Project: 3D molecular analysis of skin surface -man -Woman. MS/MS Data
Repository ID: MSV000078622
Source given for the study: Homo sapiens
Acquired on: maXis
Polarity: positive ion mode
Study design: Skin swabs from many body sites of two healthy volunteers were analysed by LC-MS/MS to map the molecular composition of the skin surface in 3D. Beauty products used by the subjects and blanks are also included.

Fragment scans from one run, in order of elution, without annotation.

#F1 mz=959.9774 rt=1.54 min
(189.944 416) / (282.056 267) / (309.718 416) / (378.058 396) / (379.937 525) / (397.887 218) / (463.940 426) / (464.884 277) / (481.891 238) / (551.951 257) / (579.943 218) / (664.877 267) / (713.408 455) / (768.132 287) / (779.064 188) / (811.983 188) / (828.884 208) / (844.119 228) / (858.822 238) / (893.999 327) / (947.079 148) / (957.999 1000)

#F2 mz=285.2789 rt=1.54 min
(104.975 170) / (140.964 98) / (153.124 161) / (177.145 143) / (182.173 170) / (182.985 205) / (191.026 174) / (199.210 130) / (212.012 179) / (243.229 130) / (267.021 152) / (269.208 85) / (279.069 67) / (285.281 1000)

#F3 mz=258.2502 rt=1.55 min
(103.073 869) / (209.125 913) / (216.130 891) / (223.045 761) / (238.156 978) / (239.143 957) / (241.033 848) / (256.273 1000)

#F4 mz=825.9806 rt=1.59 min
(171.829 793) / (173.994 724) / (191.938 810) / (226.781 776) / (235.003 1000) / (238.165 759) / (245.949 707) / (286.091 880) / (299.958 828) / (335.898 810) / (337.903 655) / (355.907 759) / (378.895 655) / (380.737 673) / (464.863 690) / (469.916 759) / (586.363 983) / (588.882 707) / (637.627 690) / (645.971 707) / (693.945 742) / (799.949 690)

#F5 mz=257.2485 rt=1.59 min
(141.960 219) / (147.957 214) / (194.166 103) / (196.972 80) / (226.269 210) / (237.027 192) / (241.178 170) / (248.957 241) / (257.246 1000)

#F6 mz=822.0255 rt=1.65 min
(228.911 411) / (248.901 389) / (263.902 1000) / (265.897 389) / (284.887 379) / (306.898 453) / (329.844 505) / (337.917 505) / (367.065 358) / (376.891 379) / (413.920 358) / (447.917 516) / (454.206 379) / (467.922 379) / (469.912 368) / (487.939 379) / (535.989 358) / (544.240 463) / (545.964 463) / (561.940 453) / (693.944 610) / (822.021 421)

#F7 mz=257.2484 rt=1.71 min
(103.073 263) / (117.097 122) / (130.994 270) / (152.947 291) / (167.975 277) / (171.116 243) / (187.160 223) / (187.996 284) / (191.172 270) / (221.114 115) / (223.049 304) / (239.149 182) / (245.185 331) / (255.039 284) / (257.248 1000)

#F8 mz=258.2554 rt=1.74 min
(104.045 600) / (125.101 615) / (130.043 985) / (131.124 446) / (139.111 661) / (144.043 677) / (145.909 538) / (167.148 1000) / (185.118 769) / (194.250 92) / (198.898 646) / (205.181 585) / (244.043 754) / (258.259 677)

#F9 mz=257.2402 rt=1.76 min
(103.071 842) / (149.132 1000) / (174.987 579) / (196.972 421) / (215.206 754) / (237.076 894) / (244.052 509)

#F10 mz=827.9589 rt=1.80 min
(333.029 75) / (370.941 75) / (390.019 57) / (471.909 47) / (484.993 61) / (515.177 61) / (542.709 68) / (548.977 45) / (600.943 78) / (670.755 69) / (674.839 40) / (693.952 61) / (694.973 61) / (702.938 76) / (706.928 54) / (728.283 47) / (767.873 57) / (789.983 47) / (823.809 75) / (825.966 1000) / (826.084 64) / (827.961 292)

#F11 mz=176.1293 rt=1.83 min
(114.981 496) / (117.941 397) / (118.012 91) / (128.898 380) / (128.983 331) / (130.123 322) / (131.126 463) / (138.115 149) / (156.103 215) / (156.965 248) / (157.976 322) / (158.001 372) / (158.111 719) / (158.958 322) / (174.025 388) / (174.112 364) / (176.129 1000)

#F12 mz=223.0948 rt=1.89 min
(98.923 30) / (134.941 357) / (141.953 274) / (142.967 387) / (165.017 208) / (168.998 327) / (174.104 250) / (180.955 161) / (181.062 387) / (182.974 214) / (184.988 214) / (186.088 190) / (195.038 315) / (203.022 202) / (205.115 190) / (223.093 1000)

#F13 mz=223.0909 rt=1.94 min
(93.932 267) / (111.988 450) / (141.960 650) / (143.022 358) / (143.954 317) / (143.995 175) / (159.967 383) / (163.079 317) / (169.099 442) / (169.951 325) / (172.203 142) / (176.082 375) / (179.953 317) / (181.084 417) / (182.959 517) / (183.982 375) / (188.966 450) / (198.133 383) / (206.091 342) / (212.944 350) / (221.173 317) / (223.093 1000)

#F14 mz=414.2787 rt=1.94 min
(145.120 432) / (244.883 486) / (248.901 973) / (270.803 837) / (278.096 1000) / (284.880 946) / (295.207 865) / (316.982 946) / (321.205 811) / (336.959 892) / (341.224 837) / (344.024 865) / (357.200 324) / (374.122 784) / (395.687 540) / (396.051 973) / (398.006 486) / (412.221 730)

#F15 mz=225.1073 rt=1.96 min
(111.082 229) / (118.989 42) / (120.951 243) / (127.941 340) / (140.995 215) / (141.958 201) / (177.055 243) / (177.129 424) / (183.031 410) / (184.953 319) / (184.991 215) / (190.993 215) / (194.147 333) / (206.946 236) / (207.061 285) / (223.094 1000) / (225.107 312)

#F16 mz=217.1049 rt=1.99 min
(133.148 57) / (144.083 311) / (147.080 330) / (173.981 104) / (174.993 245) / (198.946 358) / (199.946 406) / (201.006 528) / (213.080 396) / (215.089 415) / (217.108 1000)

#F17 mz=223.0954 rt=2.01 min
(139.962 329) / (141.960 271) / (142.160 200) / (142.972 235) / (182.982 229) / (204.927 276) / (216.135 312) / (221.073 200) / (223.094 1000)

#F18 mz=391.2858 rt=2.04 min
(149.021 1000) / (150.027 385) / (167.032 571) / (212.993 428) / (235.990 461) / (237.052 539) / (246.955 483) / (253.205 352) / (257.996 406) / (280.181 330) / (306.996 341) / (309.179 450) / (311.163 517) / (329.169 549) / (330.980 494) / (333.414 352) / (339.173 539) / (347.184 363) / (347.833 539) / (353.138 472) / (362.845 571) / (389.277 428)

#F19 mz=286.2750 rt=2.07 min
(113.060 906) / (122.072 642) / (185.980 1000) / (188.873 736) / (193.997 698) / (197.044 717) / (198.974 698) / (211.002 849) / (212.056 491) / (220.901 963) / (228.015 170) / (239.008 378) / (239.057 113) / (243.120 661) / (245.946 925) / (247.891 1000) / (266.098 491) / (269.214 604) / (282.058 94)

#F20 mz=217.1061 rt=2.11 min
(113.959 442) / (123.041 788) / (126.890 1000) / (128.988 615) / (154.964 750) / (159.134 385) / (176.930 885) / (183.095 788) / (184.096 731) / (192.995 750) / (199.131 692) / (209.012 731) / (215.083 712) / (215.136 808)

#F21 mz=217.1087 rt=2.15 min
(112.950 255) / (117.841 280) / (134.957 127) / (179.918 198) / (181.119 338) / (196.994 204) / (197.094 312) / (201.006 236) / (201.106 255) / (212.120 268) / (217.106 1000)

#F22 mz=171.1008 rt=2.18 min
(111.005 185) / (128.984 274) / (141.066 349) / (146.996 281) / (169.047 260) / (171.098 1000)

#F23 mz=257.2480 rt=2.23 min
(110.965 220) / (129.054 187) / (131.110 187) / (133.084 187) / (146.996 263) / (172.974 211) / (183.095 182) / (195.086 148) / (197.072 225) / (205.121 167) / (216.039 206) / (238.141 182) / (239.143 172) / (239.235 225) / (248.967 153) / (255.122 201) / (257.246 1000)

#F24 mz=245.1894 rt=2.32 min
(101.058 267) / (123.044 367) / (128.952 383) / (130.960 292) / (132.960 292) / (145.955 208) / (155.009 158) / (156.990 242) / (163.074 142) / (166.138 508) / (183.095 258) / (184.953 250) / (185.917 358) / (197.122 1000) / (198.130 333) / (199.176 392) / (211.130 167) / (216.062 517) / (243.136 333)

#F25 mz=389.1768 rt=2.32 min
(120.058 194) / (149.019 531) / (149.153 33) / (167.042 375) / (175.103 251) / (208.078 161) / (215.013 194) / (245.047 161) / (267.106 152) / (268.069 194) / (268.115 232) / (291.054 161) / (297.781 242) / (298.898 185) / (312.227 185) / (323.056 123) / (323.084 95) / (323.222 180) / (343.113 199) / (387.147 137) / (389.179 1000)

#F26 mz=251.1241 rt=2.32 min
(117.031 410) / (190.054 80) / (194.972 440) / (217.105 360) / (226.150 510) / (231.184 410) / (232.075 120) / (236.057 160) / (249.102 570) / (251.127 1000)

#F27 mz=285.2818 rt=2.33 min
(121.956 619) / (174.028 408) / (181.044 563) / (183.214 732) / (188.073 549) / (212.845 408) / (219.027 535) / (221.028 563) / (227.018 493) / (229.107 577) / (238.187 437) / (243.235 606) / (244.954 662) / (244.998 718) / (258.806 676) / (265.177 549) / (265.252 422) / (267.047 845) / (269.054 465) / (272.059 619) / (283.114 591) / (283.159 1000)

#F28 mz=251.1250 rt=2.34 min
(105.101 189) / (130.118 249) / (133.100 212) / (147.121 148) / (152.883 138) / (155.974 141) / (166.059 111) / (169.956 125) / (191.068 101) / (191.863 91) / (205.021 91) / (217.196 178) / (227.012 202) / (229.978 61) / (230.265 44) / (232.961 111) / (233.967 165) / (235.128 125) / (239.934 141) / (242.785 77) / (251.124 1000)

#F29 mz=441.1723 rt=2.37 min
(105.028 163) / (185.077 107) / (195.094 79) / (202.079 87) / (211.092 141) / (215.872 124) / (241.104 124) / (246.083 90) / (252.129 90) / (254.778 124) / (290.039 110) / (298.039 110) / (307.170 98) / (347.043 124) / (352.192 96) / (355.832 73) / (358.721 135) / (381.172 96) / (393.268 79) / (403.132 81) / (403.192 81) / (441.171 1000)

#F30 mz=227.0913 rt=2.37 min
(123.086 244) / (125.027 471) / (128.945 406) / (129.959 398) / (131.970 309) / (134.043 203) / (139.080 374) / (151.035 342) / (171.040 317) / (180.057 358) / (181.078 195) / (183.066 309) / (185.980 219) / (186.959 431) / (192.125 350) / (203.999 521) / (206.008 325) / (209.078 236) / (210.113 342) / (225.026 415) / (225.111 1000)

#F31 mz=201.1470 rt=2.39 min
(95.015 563) / (132.101 494) / (141.092 425) / (144.988 471) / (154.957 425) / (155.071 483) / (158.943 402) / (158.964 644) / (159.969 586) / (160.966 425) / (160.997 368) / (161.971 552) / (167.030 379) / (177.980 621) / (181.052 437) / (181.089 552) / (186.067 356) / (187.086 494) / (196.765 563) / (199.058 1000) / (199.099 609) / (201.145 632)

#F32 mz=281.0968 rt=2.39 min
(109.101 551) / (142.925 326) / (159.976 416) / (185.148 360) / (185.909 405) / (189.051 337) / (192.084 382) / (193.972 348) / (195.172 315) / (205.086 607) / (221.084 416) / (223.095 528) / (233.073 337) / (251.091 540) / (259.059 663) / (261.113 494) / (261.251 483) / (263.085 562) / (265.258 494) / (278.116 528) / (279.122 1000) / (279.163 540)

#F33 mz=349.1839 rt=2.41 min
(116.055 58) / (136.076 57) / (160.132 60) / (170.096 69) / (185.081 151) / (186.078 55) / (202.784 57) / (211.075 67) / (235.095 69) / (240.018 57) / (255.099 55) / (257.881 83) / (263.101 55) / (269.110 55) / (276.267 63) / (293.115 54) / (301.194 65) / (311.131 93) / (312.129 60) / (342.980 71) / (347.175 102) / (349.183 1000)

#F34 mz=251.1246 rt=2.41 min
(120.905 139) / (122.039 278) / (133.967 189) / (137.965 261) / (139.038 178) / (172.004 156) / (188.021 167) / (199.173 244) / (214.127 267) / (232.961 156) / (239.140 306) / (243.123 178) / (249.108 239) / (251.124 1000)

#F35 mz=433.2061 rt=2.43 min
(93.934 341) / (118.088 398) / (123.046 283) / (213.249 297) / (227.069 210) / (243.940 370) / (249.023 290) / (251.075 297) / (251.129 312) / (284.122 232) / (285.721 254) / (302.137 703) / (302.175 348) / (344.921 312) / (354.089 420) / (359.241 275) / (370.972 304) / (374.141 275) / (413.127 268) / (430.947 384) / (431.211 275) / (433.203 1000)

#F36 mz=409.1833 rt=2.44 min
(130.059 139) / (189.917 127) / (214.101 246) / (219.068 179) / (221.040 159) / (228.135 159) / (238.076 127) / (251.043 182) / (335.186 139) / (337.726 187) / (339.227 107) / (348.947 131) / (350.149 210) / (350.413 127) / (366.905 147) / (373.171 151) / (375.100 143) / (386.165 99) / (387.085 167) / (407.170 103) / (407.275 190) / (409.181 1000)

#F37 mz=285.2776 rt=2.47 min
(99.861 460) / (111.109 595) / (123.063 162) / (143.101 487) / (153.126 500) / (163.156 703) / (175.122 608) / (191.098 500) / (192.973 392) / (199.246 135) / (201.181 973) / (224.089 500) / (239.143 460) / (249.139 432) / (256.978 243) / (283.155 1000) / (283.213 487)

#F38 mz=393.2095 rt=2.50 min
(103.026 58) / (127.126 79) / (132.108 58) / (149.020 212) / (150.025 68) / (166.077 63) / (167.037 73) / (177.060 87) / (183.068 71) / (205.092 79) / (224.071 63) / (279.169 86) / (302.092 63) / (311.168 70) / (333.032 60) / (344.837 61) / (347.187 74) / (352.962 70) / (355.022 71) / (369.203 65) / (386.318 61) / (393.209 1000)

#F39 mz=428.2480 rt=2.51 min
(110.071 396) / (110.142 188) / (145.012 287) / (155.066 436) / (177.108 386) / (233.091 327) / (274.946 218) / (305.158 317) / (324.237 337) / (330.926 168) / (339.198 327) / (349.059 426) / (352.178 386) / (366.970 396) / (370.183 366) / (380.054 564) / (395.272 178) / (411.221 1000) / (412.221 703) / (419.200 406) / (426.279 327) / (428.248 594)

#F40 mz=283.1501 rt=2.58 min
(95.083 615) / (111.042 662) / (125.018 677) / (148.090 692) / (157.099 831) / (159.133 431) / (181.060 708) / (199.145 492) / (212.111 539) / (237.064 431) / (242.085 1000) / (251.079 892) / (251.255 585) / (251.291 646) / (257.249 754) / (259.071 785) / (262.175 400) / (265.149 723) / (265.252 785) / (267.148 677) / (281.091 600) / (281.133 539)

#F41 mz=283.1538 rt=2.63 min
(91.052 411) / (117.054 496) / (137.060 302) / (139.108 403) / (160.180 372) / (160.964 364) / (180.003 457) / (196.015 287) / (203.085 418) / (205.123 318) / (214.864 287) / (223.039 325) / (227.081 295) / (235.064 271) / (237.079 325) / (237.174 357) / (242.085 465) / (247.246 310) / (264.125 325) / (265.141 388) / (267.122 349) / (281.140 1000)

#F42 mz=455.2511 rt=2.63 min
(111.046 589) / (125.061 631) / (133.084 432) / (140.053 547) / (175.082 453) / (209.090 379) / (281.061 600) / (292.992 379) / (299.066 495) / (302.144 411) / (320.168 358) / (336.112 463) / (399.083 411) / (402.070 526) / (403.176 558) / (411.139 453) / (413.263 937) / (421.117 432) / (437.337 442) / (453.129 411) / (453.206 442) / (455.247 1000)

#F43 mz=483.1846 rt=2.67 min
(89.029 117) / (122.037 107) / (137.050 131) / (167.071 203) / (194.097 110) / (196.930 127) / (205.064 113) / (245.110 127) / (297.125 148) / (315.121 241) / (315.202 137) / (335.113 151) / (346.031 141) / (366.284 148) / (369.108 161) / (389.049 148) / (393.150 137) / (420.995 141) / (421.179 165) / (423.244 158) / (465.111 110) / (483.182 1000)

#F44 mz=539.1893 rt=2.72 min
(172.064 221) / (177.065 168) / (207.101 184) / (241.107 156) / (242.054 242) / (270.074 172) / (274.866 193) / (341.224 172) / (341.934 168) / (346.931 143) / (348.152 160) / (375.142 156) / (431.021 164) / (480.459 148) / (483.181 205) / (498.483 160) / (507.507 225) / (509.991 193) / (518.402 295) / (529.513 209) / (537.230 213) / (539.186 1000)

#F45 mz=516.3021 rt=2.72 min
(88.965 125) / (127.076 143) / (153.055 134) / (158.069 171) / (168.068 128) / (232.002 186) / (244.117 143) / (283.177 119) / (312.080 119) / (387.108 122) / (420.224 128) / (435.171 131) / (441.103 122) / (445.154 186) / (448.250 165) / (499.142 122) / (499.277 1000) / (500.273 583) / (501.278 143) / (514.292 137) / (514.802 159) / (516.306 299)

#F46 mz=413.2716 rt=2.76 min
(133.086 252) / (141.018 252) / (184.942 179) / (197.075 265) / (199.173 205) / (249.111 225) / (273.035 285) / (278.166 205) / (279.162 278) / (283.180 351) / (330.148 238) / (365.104 185) / (370.079 205) / (379.212 159) / (395.177 292) / (398.268 278) / (399.345 152) / (410.345 166) / (411.147 285) / (411.200 252) / (411.303 219) / (413.269 1000)

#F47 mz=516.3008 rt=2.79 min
(98.056 181) / (133.084 227) / (173.076 208) / (195.141 227) / (204.085 231) / (205.052 190) / (211.098 176) / (212.114 176) / (221.082 319) / (252.038 218) / (269.044 213) / (305.161 185) / (323.056 181) / (389.108 319) / (399.159 190) / (424.100 255) / (459.306 245) / (460.227 213) / (499.275 1000) / (500.286 315) / (511.579 208) / (516.304 356)

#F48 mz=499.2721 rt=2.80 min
(111.055 621) / (130.043 803) / (133.082 560) / (154.022 712) / (156.036 621) / (161.101 773) / (170.120 606) / (188.081 636) / (195.124 712) / (255.115 636) / (265.142 606) / (273.111 485) / (320.101 727) / (321.127 576) / (328.090 682) / (366.173 621) / (425.675 560) / (442.722 742) / (481.152 560) / (496.172 470) / (496.234 545) / (497.234 1000)

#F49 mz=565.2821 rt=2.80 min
(207.084 151) / (267.175 251) / (273.032 205) / (283.173 205) / (305.175 188) / (317.053 176) / (320.094 188) / (339.030 159) / (355.371 201) / (365.089 172) / (393.699 260) / (420.228 197) / (457.112 155) / (476.203 193) / (494.024 188) / (500.245 159) / (505.185 188) / (513.602 234) / (543.234 159) / (546.522 218) / (563.206 502) / (565.282 1000)

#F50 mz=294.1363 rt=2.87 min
(102.095 262) / (133.086 223) / (139.141 214) / (142.034 272) / (142.125 252) / (145.974 233) / (160.131 437) / (161.139 219) / (164.075 272) / (167.073 233) / (170.024 286) / (186.064 219) / (186.803 204) / (218.900 204) / (220.898 209) / (251.924 243) / (259.123 243) / (271.092 199) / (274.216 281) / (290.772 248) / (292.131 388) / (294.134 1000)

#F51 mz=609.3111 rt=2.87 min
(168.995 320) / (169.049 300) / (182.076 260) / (303.047 307) / (326.962 253) / (337.171 247) / (353.082 333) / (354.995 287) / (391.203 300) / (392.124 247) / (405.025 260) / (442.102 340) / (461.103 347) / (479.173 273) / (574.993 273) / (588.543 293) / (606.226 273) / (606.351 247) / (607.165 260) / (607.239 540) / (607.278 273) / (609.302 1000)

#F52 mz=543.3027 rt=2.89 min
(133.085 812) / (158.936 352) / (177.145 484) / (181.049 1000) / (189.103 359) / (228.902 367) / (229.921 328) / (257.147 344) / (263.146 367) / (325.094 367) / (327.189 391) / (355.007 336) / (395.485 336) / (437.230 344) / (441.973 383) / (453.290 398) / (480.468 469) / (480.979 734) / (489.597 500) / (498.490 344) / (541.268 438) / (543.301 430)

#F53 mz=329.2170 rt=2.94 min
(123.116 322) / (151.073 322) / (155.105 335) / (165.070 329) / (168.057 303) / (175.114 290) / (178.094 355) / (191.147 349) / (193.067 296) / (197.100 322) / (201.009 375) / (206.926 309) / (225.094 322) / (233.067 342) / (237.091 474) / (252.066 335) / (281.084 309) / (286.283 355) / (311.121 329) / (311.208 296) / (327.202 296) / (329.219 1000)

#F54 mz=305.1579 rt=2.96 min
(81.920 677) / (145.098 709) / (156.146 613) / (171.186 677) / (180.955 661) / (181.053 1000) / (186.086 919) / (219.021 677) / (221.034 742) / (258.079 919) / (260.065 936) / (262.049 984) / (265.077 693) / (270.061 936) / (271.069 855) / (275.071 677) / (280.057 645) / (286.007 903) / (291.060 709) / (294.916 871) / (295.176 758) / (303.131 839)

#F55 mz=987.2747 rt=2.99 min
(165.866 292) / (181.054 241) / (213.885 236) / (258.892 181) / (316.780 191) / (327.106 191) / (353.205 201) / (365.081 261) / (407.126 281) / (407.174 191) / (454.095 201) / (474.931 196) / (496.207 186) / (505.132 1000) / (506.143 759) / (506.209 181) / (539.108 181) / (563.096 206) / (590.210 186) / (597.154 186) / (900.233 337) / (971.449 216)

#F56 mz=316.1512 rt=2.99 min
(113.060 465) / (116.066 500) / (131.000 535) / (149.054 430) / (151.035 500) / (166.084 639) / (177.053 1000) / (181.049 477) / (211.073 454) / (225.025 430) / (226.092 465) / (227.102 535) / (228.968 407) / (241.144 488) / (242.057 523) / (254.899 570) / (264.999 488) / (280.114 546) / (294.172 500) / (299.142 500) / (300.131 546) / (314.208 709)

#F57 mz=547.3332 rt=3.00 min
(115.961 714) / (133.083 1000) / (177.117 414) / (178.126 338) / (179.124 331) / (229.927 406) / (234.951 353) / (265.171 331) / (289.101 444) / (291.125 331) / (319.118 391) / (343.939 376) / (397.240 368) / (398.979 444) / (406.026 391) / (440.689 406) / (459.274 353) / (483.080 346) / (486.138 338) / (489.487 353) / (526.499 428) / (526.976 459)

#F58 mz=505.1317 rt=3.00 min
(123.041 107) / (135.080 87) / (137.093 187) / (150.168 105) / (177.166 96) / (191.145 126) / (209.154 146) / (213.184 112) / (214.051 112) / (242.091 91) / (255.026 178) / (284.165 116) / (344.109 89) / (347.072 89) / (348.107 98) / (387.092 91) / (403.220 94) / (407.146 130) / (414.001 135) / (498.270 107) / (503.157 96) / (505.133 1000)

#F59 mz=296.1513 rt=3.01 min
(106.134 425) / (133.066 308) / (140.966 294) / (151.033 267) / (159.076 288) / (169.047 308) / (176.074 253) / (181.048 343) / (187.108 288) / (222.136 281) / (225.055 418) / (237.116 247) / (239.236 473) / (257.249 1000) / (263.123 404) / (276.995 240) / (279.132 288) / (285.754 308) / (293.244 247) / (294.151 589) / (294.244 445) / (296.148 822)

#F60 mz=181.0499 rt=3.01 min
(97.961 282) / (125.966 308) / (141.132 295) / (141.957 1000) / (147.053 282) / (155.001 340) / (158.973 205) / (159.966 167) / (169.060 224) / (181.047 635)

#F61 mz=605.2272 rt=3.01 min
(95.920 225) / (111.044 265) / (181.052 232) / (199.092 258) / (248.085 232) / (263.314 397) / (279.106 252) / (333.123 417) / (352.850 258) / (384.037 305) / (412.229 252) / (412.993 238) / (455.105 265) / (495.715 404) / (503.142 357) / (541.101 311) / (555.139 291) / (586.084 298) / (587.328 1000) / (589.239 258) / (589.335 444) / (603.198 258)

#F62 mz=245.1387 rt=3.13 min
(105.068 305) / (125.094 811) / (138.820 372) / (139.113 366) / (153.082 433) / (158.991 256) / (167.068 299) / (169.122 262) / (171.098 1000) / (191.056 213) / (201.980 299) / (207.100 238) / (208.136 256) / (213.150 201) / (215.066 390) / (227.063 305) / (227.121 494) / (227.165 244) / (228.136 232) / (229.134 250) / (243.129 293) / (245.139 835)

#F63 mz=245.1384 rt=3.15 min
(104.067 106) / (107.089 289) / (119.992 361) / (135.079 233) / (147.046 239) / (157.986 339) / (171.107 228) / (189.111 239) / (191.078 294) / (203.057 222) / (205.081 244) / (209.078 100) / (214.083 333) / (225.049 272) / (227.126 383) / (228.135 278) / (229.137 167) / (243.045 167) / (245.137 1000)
